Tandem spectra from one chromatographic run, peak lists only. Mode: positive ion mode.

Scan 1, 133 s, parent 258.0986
strong (>30%): 142.1478 184.1766 217.0477 226.2541 231.1340
medium (5-30%): 153.1856 213.1730 223.1931 239.2443

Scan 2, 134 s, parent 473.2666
strong (>30%): 286.8610 316.9418 355.1553 357.1402 394.2777 411.3693 415.0771 436.7583 438.0320 455.2528 456.3090
medium (5-30%): 187.1329 217.2776 239.1009 253.0304 299.1258 301.3631 305.2856 325.2828 372.1681 385.2140 441.8199

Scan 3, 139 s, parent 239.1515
strong (>30%): 89.0836 133.0695
medium (5-30%): 177.1838 195.1207 221.2316
weak (<5%): 175.1881

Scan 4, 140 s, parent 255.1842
strong (>30%): 237.1875
medium (5-30%): 95.1280 121.1381 123.0941 133.1450 155.1127 163.0900 177.0924 180.9792 195.1169 196.9313 219.2498 228.1566 234.2582
weak (<5%): 139.0636 153.1856 157.1051 173.0913 183.1932 199.0776 212.1198

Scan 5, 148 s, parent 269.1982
strong (>30%): 198.1571 251.1923
medium (5-30%): 128.9735 155.1265 169.2174 184.2002 187.0320 191.0620 207.1840 209.1165 211.1223 223.1948 227.1818 241.2526 252.0520
weak (<5%): 83.1079 111.1423 135.0593 167.1619 181.2073 210.2218 234.9792

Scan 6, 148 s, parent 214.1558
strong (>30%): 143.1412 155.1057 196.1914
medium (5-30%): 129.1618 141.9166 158.1129 168.1486 185.1869 197.2139
weak (<5%): 99.0993 114.0758 115.1191

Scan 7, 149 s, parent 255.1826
strong (>30%): 155.1770 195.1019 237.2112
medium (5-30%): 113.0054 156.1541 171.0790 172.9387 187.0805 194.1759 196.1391 210.0929 223.1678 225.2023 238.1805
weak (<5%): 101.0780 121.0652 180.9468 191.1680 199.0832 210.9098 236.0439

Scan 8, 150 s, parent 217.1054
strong (>30%): 155.0572 173.1904 199.1335
medium (5-30%): 128.8681 130.1108 185.1427 186.1607 198.1567
weak (<5%): 143.0896

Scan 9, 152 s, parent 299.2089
strong (>30%): 198.1220
medium (5-30%): 155.1532 199.0439 256.2469 267.2705 281.2025
weak (<5%): 95.1126 112.9422 130.0934 136.0164 136.9841 158.1636 169.2118 172.0098 184.1894 185.1729 210.1689 211.0290 217.0706 237.1282 263.2144 270.2513

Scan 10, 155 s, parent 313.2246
strong (>30%): 201.1579
medium (5-30%): 169.1989 199.1478 204.9710 238.2372 255.1317 268.2288 285.1963
weak (<5%): 81.0610 149.0426 165.1825 167.1402 208.2004 211.1036 213.1244 235.2028 239.2108 252.2206 257.2361 281.3157 295.2314

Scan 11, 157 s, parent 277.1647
strong (>30%): 123.1124 139.1707 231.1769 259.2664
medium (5-30%): 89.0172 121.1171 157.1546 164.1898 185.2243 202.2234 203.1797 205.0371 206.1933 221.0303 241.1928
weak (<5%): 147.0579 213.2316 217.1732

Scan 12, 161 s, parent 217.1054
strong (>30%): 155.0077 173.0825 199.2152
medium (5-30%): 129.1013 147.1166 172.2144 184.9061 186.1961
weak (<5%): 86.0705 111.0335 151.1500 157.0551 158.0940 159.0612 181.1501 198.0959

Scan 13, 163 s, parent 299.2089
strong (>30%): 198.1357 281.1245
medium (5-30%): 155.1545 253.2527 256.2509 267.2849 282.2949
weak (<5%): 111.0579 136.9781 153.1948 183.2028 184.1480 193.1475 197.1871 198.9687 210.2570 211.2117 217.1460 225.2336 231.0380 238.0912 263.1990

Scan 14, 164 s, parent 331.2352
strong (>30%): 185.1451
medium (5-30%): 187.2076 199.1759 256.1816 313.2955
weak (<5%): 110.1397 116.1386 201.2349 249.0679 255.0414 299.1876

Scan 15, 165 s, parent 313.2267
strong (>30%): 171.1227 201.1575
medium (5-30%): 169.0934 199.2153 238.2300 268.2505 285.3089 295.2564
weak (<5%): 86.1024 123.1535 149.0714 167.1861 181.1803 195.1327 197.2069 205.1528 229.2437 239.2788 252.2821 255.2349 269.2051 281.2025

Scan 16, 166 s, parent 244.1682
strong (>30%): 143.1222 147.1576
medium (5-30%): 100.0934 129.1050 130.1032 173.1350 212.1588 226.2278 227.2499
weak (<5%): 59.0172 85.9944 98.1091 116.1383 120.9246 128.1458 139.0132 141.1053 188.1443 194.0905 216.2616 217.1801 225.1890

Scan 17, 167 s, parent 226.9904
strong (>30%): 144.9591 209.2115
medium (5-30%): 63.0529 86.1086 123.0925 155.1752 158.9722 171.1908 181.1770 191.1294 195.1333
weak (<5%): 113.1028 140.1845 148.1734 151.1265 151.9864 165.1564 194.1245 212.8479

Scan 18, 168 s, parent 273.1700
strong (>30%): 167.2188 176.1949 237.2034 241.2086 255.1105
medium (5-30%): 110.1270 119.0801 141.1533 170.1174 185.0054 187.2342 199.1341 212.0558 215.2690 227.2640 229.1830 231.1659 245.1841
weak (<5%): 213.1410 246.1951

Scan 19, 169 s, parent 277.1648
strong (>30%): 127.1665 159.0720 203.1140 216.0697 221.1006 231.2566 235.2736 249.2826 259.2073
medium (5-30%): 111.0880 131.1011 135.1372 161.1655 167.2119 172.1966 177.0782 179.1386 204.2295 209.0266 241.1413 243.2422 245.1561

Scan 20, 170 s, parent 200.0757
strong (>30%): 182.0874
medium (5-30%): 58.0019 86.1142 136.1771 142.1330 165.1879 171.1593 183.1402

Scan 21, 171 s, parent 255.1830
strong (>30%): 173.0897 187.0523 209.1269
medium (5-30%): 105.0012 125.0232 181.2301 185.1942 194.2427 195.2328 197.1046 199.1588 213.2229 219.2711 238.0691
weak (<5%): 81.1096 157.1062 210.2491

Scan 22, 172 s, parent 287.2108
strong (>30%): 255.3065 269.2422 270.1882
medium (5-30%): 129.0429 155.0837 185.2160 199.2477 204.9759 223.1350 227.2000 230.2108 257.0998
weak (<5%): 163.0788 215.0581 245.1800

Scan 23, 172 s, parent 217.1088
strong (>30%): 155.1090 199.2050
medium (5-30%): 129.1467 157.9931 173.0481 189.1970
weak (<5%): 102.9776 147.1951

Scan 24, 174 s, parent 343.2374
strong (>30%): 201.1471
medium (5-30%): 199.1576 282.2637
weak (<5%): 159.1153 173.2027 268.2173 283.2889

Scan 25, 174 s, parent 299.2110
strong (>30%): 198.1955 281.2434 282.8853
medium (5-30%): 130.8919 153.0526 177.1813 182.1540 199.2542 210.1840 223.0741 228.1541 237.0192 241.1157 254.1335 257.2798 263.2981 264.2616 271.3240 280.3023
weak (<5%): 193.1095 196.2367 197.2516

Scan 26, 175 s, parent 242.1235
strong (>30%): 224.2182 225.1666
medium (5-30%): 81.0283 166.1600 167.2148 200.1904 207.2358
weak (<5%): 209.2251

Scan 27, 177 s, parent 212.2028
strong (>30%): 135.8361 142.0997 153.1562
medium (5-30%): 58.0153 140.0359 155.1782 164.2150 166.2094 168.1563 178.0459 180.1556 181.2125 195.1189
weak (<5%): 179.0339

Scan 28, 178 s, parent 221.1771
strong (>30%): 107.1457 152.1726 165.1935 192.8459 206.0762
medium (5-30%): 161.2030 179.0056

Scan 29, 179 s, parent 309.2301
strong (>30%): 117.0108 175.0956 233.1627 251.2695
medium (5-30%): 101.1220 167.2136 193.0855 255.2604 263.2730 292.2892
weak (<5%): 127.0969 155.0602 158.1628 185.2201 185.9731 199.1291 207.0915 217.2384 227.0086 249.1582 253.1314 290.7120

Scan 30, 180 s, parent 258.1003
strong (>30%): 142.1773 165.1476 198.1272 223.1073 240.8259
medium (5-30%): 98.0914 122.0996 162.0609 196.1613 212.2014 224.1674 231.2119

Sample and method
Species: Homo sapiens
Instrument: LTQ Orbitrap Velos
Study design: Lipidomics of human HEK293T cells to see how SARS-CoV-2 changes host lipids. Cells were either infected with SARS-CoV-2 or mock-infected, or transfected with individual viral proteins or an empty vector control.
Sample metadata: treatment: viral protein orf7b plasmid; material: cells; time: 48 h; strain: HEK293T
Dataset: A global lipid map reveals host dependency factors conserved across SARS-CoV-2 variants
